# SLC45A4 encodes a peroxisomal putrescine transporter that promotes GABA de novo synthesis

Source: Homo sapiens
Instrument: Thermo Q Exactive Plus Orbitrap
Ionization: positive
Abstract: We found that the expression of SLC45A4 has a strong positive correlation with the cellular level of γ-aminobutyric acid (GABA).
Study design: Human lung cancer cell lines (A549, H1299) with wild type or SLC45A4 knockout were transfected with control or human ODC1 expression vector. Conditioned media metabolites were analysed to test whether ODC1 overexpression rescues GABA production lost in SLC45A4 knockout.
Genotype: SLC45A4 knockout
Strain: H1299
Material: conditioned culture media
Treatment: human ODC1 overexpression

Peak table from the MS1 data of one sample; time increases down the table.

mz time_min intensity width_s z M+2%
723.514 1.52 6.6e4 17 - -
96.056 1.52 5.1e4 19 - -
183.052 1.52 5.1e4 20 - -
152.071 1.53 5.7e4 14 - -
163.112 1.53 5.5e4 34 - -
75.101 1.54 5.1e4 21 - -
75.045 1.55 1.1e5 20 - -
322.213 1.55 6.6e4 20 - -
472.276 1.55 5.3e4 22 - -
516.302 1.55 7.3e4 19 - -
309.218 1.55 6.9e4 30 - -
253.045 1.55 5.4e4 19 - -
138.055 1.55 5.1e4 19 - -
177.039 1.55 5.0e4 8 - -
525.307 1.55 4.6e4 2 - -
503.294 1.55 4.5e4 2 - -
591.347 1.56 5.6e4 5 - -
194.154 1.56 4.6e4 6 - -
100.051 1.57 5.8e4 26 - -
241.148 1.57 4.4e4 8 - -
103.087 1.57 5.1e4 16 - -
183.102 1.57 4.4e4 12 - -
302.197 1.59 4.5e4 4 - -
226.144 1.60 5.5e4 29 - -
799.766 1.60 5.4e4 1 - -
93.022 1.61 4.5e4 11 - -
74.061 1.61 8.0e4 35 - -
158.118 1.61 4.5e4 9 - -
169.127 1.62 5.3e4 24 - -
89.055 1.62 5.2e4 3 - -
111.067 1.62 5.1e4 23 - -
146.081 1.63 4.7e4 8 - -
101.060 1.63 4.7e4 4 - -
138.030 1.64 5.0e4 11 - -
184.134 1.64 4.7e4 5 - -
148.994 1.64 4.6e4 3 - -
228.020 1.65 5.6e4 12 - -
608.938 1.65 5.0e4 6 - -
175.097 1.66 5.2e4 8 - -
647.459 1.66 5.2e4 12 - -
120.056 1.67 5.1e4 30 - -
256.014 1.67 1.6e5 14 - -
630.934 1.67 6.2e4 6 - -
178.108 1.67 4.8e4 2 - -
162.907 1.68 1.1e5 28 - -
345.931 1.68 5.6e4 4 - -
232.998 1.68 4.5e4 2 - -
357.283 1.70 5.4e4 13 - -
525.307 1.71 5.0e4 7 - -
107.071 1.73 5.4e4 21 - -
240.152 1.73 4.8e4 5 - -
73.029 1.73 4.4e4 15 - -
342.239 1.73 5.8e4 27 - -
270.279 1.73 4.8e4 8 - -
570.904 1.73 4.4e4 4 - -
635.857 1.75 8.6e4 4 - -
368.265 1.75 6.9e4 17 - -
205.144 1.75 6.1e4 29 - -
197.122 1.75 5.0e4 23 - -
392.288 1.75 4.4e4 15 - -
495.869 1.76 2.5e5 5 1 -
533.887 1.76 2.1e5 6 - -
668.823 1.76 1.8e5 3 - -
564.891 1.76 1.1e5 4 - -
631.965 1.76 1.0e5 3 - -
476.869 1.76 9.3e4 4 - -
587.928 1.76 8.9e4 11 - -
555.320 1.76 7.9e4 5 - -
567.910 1.76 7.2e4 5 - -
572.367 1.76 6.7e4 5 - -
575.877 1.76 5.8e4 2 - -
589.892 1.76 5.2e4 5 - -
550.629 1.76 4.8e4 9 - -
403.102 1.76 4.6e4 6 - -
617.887 1.76 2.5e5 8 1 -
556.886 1.76 2.5e5 3 - -
586.932 1.76 1.9e5 3 - -
600.922 1.76 1.8e5 4 - -
583.896 1.76 1.6e5 3 - -
596.916 1.76 1.5e5 3 - -
685.849 1.76 1.4e5 2 - -
828.677 1.76 8.4e4 1 - -
345.931 1.76 8.1e4 5 - -
526.912 1.76 7.7e4 10 - -
636.909 1.76 6.8e4 8 - -
810.162 1.76 6.1e4 3 - -
419.844 1.76 6.1e4 7 - -
517.851 1.76 5.8e4 4 - -
493.874 1.76 5.8e4 4 - -
203.934 1.76 4.5e4 9 - -
657.945 1.77 2.4e5 3 1 -
509.885 1.77 1.9e5 5 - -
616.918 1.77 1.3e5 3 - -
529.923 1.77 1.1e5 3 - -
523.863 1.77 1.1e5 3 - -
304.903 1.77 7.5e4 4 - -
568.922 1.77 7.2e4 3 - -
608.938 1.77 7.2e4 5 - -
554.482 1.77 7.0e4 2 - -
402.212 1.77 6.1e4 10 - -
